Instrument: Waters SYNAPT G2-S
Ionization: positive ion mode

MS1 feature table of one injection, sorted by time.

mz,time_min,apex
249.182,10.87,4.3e3
493.260,10.87,3.9e3
297.257,10.87,3.8e3
177.122,10.87,3.8e3
415.285,10.87,3.5e3
193.118,10.87,3.5e3
229.155,10.87,3.3e3
118.058,10.87,3.3e3
173.127,10.87,3.2e3
211.144,10.87,3.2e3
105.063,10.87,3.1e3
163.142,10.87,3.1e3
287.200,10.87,2.9e3
121.094,10.87,2.8e3
413.205,10.87,2.8e3
107.078,10.87,2.7e3
492.253,10.87,2.6e3
428.208,10.87,2.5e3
263.198,10.87,2.5e3
217.191,10.87,2.4e3
257.187,10.87,2.4e3
243.171,10.87,2.3e3
488.254,10.87,2.3e3
95.079,10.87,2.2e3
395.230,10.87,2.2e3
163.106,10.87,2.1e3
131.079,10.87,2.1e3
410.197,10.87,2.1e3
437.269,10.87,2.1e3
477.261,10.87,2.0e3
185.127,10.87,1.9e3
285.202,10.87,1.9e3
209.149,10.87,1.9e3
93.063,10.87,1.8e3
203.139,10.87,1.8e3
225.161,10.87,1.7e3
255.208,10.87,1.7e3
227.176,10.87,1.6e3
128.055,10.87,1.6e3
81.062,10.87,1.6e3
167.101,10.87,1.5e3
189.122,10.87,1.5e3
199.144,10.87,1.3e3
233.151,10.87,1.3e3
356.271,10.87,1.3e3
169.096,10.87,1.3e3
117.063,10.87,1.3e3
115.047,10.87,1.3e3
177.158,10.87,1.2e3
315.233,10.87,1.2e3
129.062,10.87,1.2e3
91.047,10.87,1.2e3
273.184,10.87,1.2e3
109.094,10.87,1.1e3
213.159,10.87,1.1e3
179.102,10.87,1.0e3
198.112,10.87,9.9e2
149.089,10.87,9.9e2
415.200,10.87,9.2e2
157.095,10.87,8.9e2
197.127,10.87,8.8e2
168.075,10.87,8.7e2
256.214,10.87,8.4e2
453.221,10.87,8.4e2
205.153,10.87,7.5e2
217.155,10.87,7.1e2
123.110,10.87,7.0e2
153.085,10.87,6.8e2
421.189,10.87,6.8e2
77.031,10.87,5.0e2
207.117,10.90,1.3e3
453.246,10.90,9.3e2
191.175,10.90,8.6e2
236.166,10.90,7.8e2
516.249,10.90,6.7e2
223.166,10.90,6.3e2
329.232,10.90,6.2e2
337.237,10.96,9.2e2
285.093,10.98,1.5e3
293.208,10.98,1.4e3
507.231,10.98,4.8e2
337.106,11.01,3.1e4
149.053,11.01,7.3e3
353.081,11.01,3.9e3
186.180,11.01,2.5e3
435.206,11.01,2.2e3
355.266,11.01,2.1e3
105.026,11.01,1.7e3
357.240,11.01,8.7e2
341.196,11.01,7.3e2
395.209,11.01,7.1e2
381.265,11.01,4.8e2
597.251,11.04,9.5e2
581.272,11.04,7.2e2
365.198,11.04,6.8e2
215.122,11.04,5.9e2
307.188,11.07,5.8e2
217.101,11.11,5.1e2
839.321,11.14,8.8e3
823.347,11.14,6.9e3
397.315,11.14,1.2e3
229.081,11.14,1.1e3
818.391,11.19,2.2e3
824.348,11.19,1.7e3
354.287,11.19,1.5e3
175.128,11.19,5.5e2
783.347,11.19,5.3e2
430.895,11.21,3.3e3
432.892,11.21,3.1e3
428.897,11.21,1.9e3
318.923,11.21,1.4e3
434.891,11.21,1.1e3
283.187,11.21,7.1e2
208.949,11.21,6.3e2
98.977,11.21,5.6e2
402.364,11.25,7.4e3
332.333,11.25,4.7e3
283.262,11.25,9.0e2
322.182,11.25,8.3e2
197.113,11.25,5.3e2
400.347,11.28,2.2e3
227.198,11.28,6.3e2
251.162,11.30,1.3e3
249.181,11.30,8.3e2
273.109,11.31,2.8e3
840.327,11.31,5.1e2
149.018,11.34,1.8e3
163.033,11.34,6.0e2
111.085,11.39,5.0e3
155.123,11.39,3.1e3
153.108,11.39,2.8e3
284.330,11.39,1.8e3
150.096,11.39,1.8e3
372.351,11.39,1.6e3
140.112,11.39,1.4e3
114.095,11.39,1.3e3
109.069,11.39,1.3e3
125.100,11.39,1.3e3
126.096,11.39,1.3e3
167.123,11.39,1.1e3
138.096,11.39,1.1e3
124.080,11.39,1.1e3
122.065,11.39,1.0e3
136.081,11.39,1.0e3
152.111,11.39,1.0e3
177.108,11.39,8.9e2
165.107,11.39,6.4e2
182.957,11.39,6.3e2
148.081,11.39,5.0e2
255.191,11.43,6.4e2
326.379,11.45,6.4e3
200.196,11.45,2.7e3
113.957,11.45,1.7e3
299.219,11.45,7.4e2
239.088,11.45,6.8e2
315.194,11.45,5.9e2
99.505,11.45,5.0e2
327.079,11.48,1.8e4
349.062,11.48,1.6e3
457.299,11.48,4.8e2
199.165,11.48,4.7e2
479.284,11.50,5.3e2
416.380,11.52,8.3e2
115.957,11.52,6.2e2
90.500,11.52,5.3e2
273.167,11.52,5.0e2
307.094,11.54,1.4e3
100.950,11.54,1.4e3
397.169,11.54,7.1e2
163.069,11.54,6.2e2
217.101,11.54,5.3e2
322.181,11.56,5.9e2
421.347,11.60,9.6e2
296.294,11.60,8.5e2
181.117,11.60,7.0e2
437.320,11.61,1.2e3
399.364,11.61,7.4e2
285.093,11.61,6.2e2
148.081,11.62,4.7e2
289.153,11.64,4.1e3
98.977,11.64,3.7e3
267.170,11.64,2.7e3
155.041,11.64,2.0e3
211.106,11.64,1.9e3
284.294,11.67,6.5e2
235.166,11.69,6.6e3
161.090,11.69,6.1e3
249.183,11.69,3.3e3
133.058,11.69,1.1e3
177.122,11.69,1.0e3
287.198,11.69,5.8e2
103.949,11.69,5.4e2
631.410,11.69,4.9e2
207.170,11.69,4.9e2
275.108,11.72,2.5e3
360.364,11.72,1.3e3
241.213,11.72,7.3e2
263.196,11.72,6.4e2
430.395,11.76,5.7e3
209.150,11.76,1.1e3
